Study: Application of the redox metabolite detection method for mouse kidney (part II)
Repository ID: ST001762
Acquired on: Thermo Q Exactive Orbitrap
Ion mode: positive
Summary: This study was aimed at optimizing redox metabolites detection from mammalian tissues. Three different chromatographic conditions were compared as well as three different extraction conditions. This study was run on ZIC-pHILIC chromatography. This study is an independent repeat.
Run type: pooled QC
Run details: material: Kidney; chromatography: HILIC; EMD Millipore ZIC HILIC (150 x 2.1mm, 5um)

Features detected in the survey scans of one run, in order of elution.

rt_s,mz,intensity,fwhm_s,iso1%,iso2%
8,204.088,3.1e4,7,-,-
11,229.216,5.2e4,12,-,-
11,204.056,4.7e4,21,-,-
11,330.336,4.5e4,22,-,-
11,221.074,4.1e4,9,-,-
13,193.122,6.7e4,93,-,-
13,274.910,5.2e4,90,-,-
13,203.143,4.2e4,19,-,-
14,75.103,1.2e5,21,-,-
14,270.315,4.2e4,18,-,-
14,198.001,4.1e4,10,-,-
14,866.815,3.8e4,15,-,-
14,305.303,3.4e4,13,-,-
14,181.122,3.3e4,18,-,-
16,834.753,4.9e4,72,-,-
16,194.154,3.4e4,13,-,-
17,74.104,7.5e4,10,-,-
17,121.101,3.6e4,10,-,-
17,315.253,3.5e4,18,-,-
17,358.980,2.9e4,13,-,-
20,344.892,5.4e4,90,-,-
22,74.114,1.8e5,7,-,-
22,934.874,5.4e4,16,-,-
22,221.074,4.4e4,22,-,-
22,468.389,4.3e4,33,-,-
22,121.065,4.1e4,27,-,-
23,157.086,4.6e4,27,-,-
23,338.342,3.5e4,10,-,-
23,734.569,3.3e4,15,-,-
25,768.708,5.4e4,24,-,-
25,118.086,5.0e4,84,-,-
25,378.358,4.7e4,9,-,-
25,177.055,4.6e4,79,-,-
25,78.956,4.4e4,21,-,-
25,260.149,3.9e4,13,-,-
25,122.060,3.8e4,18,-,-
25,685.204,3.6e4,39,-,-
25,445.121,3.4e4,7,-,-
26,128.071,4.0e4,22,-,-
26,159.113,3.7e4,16,-,-
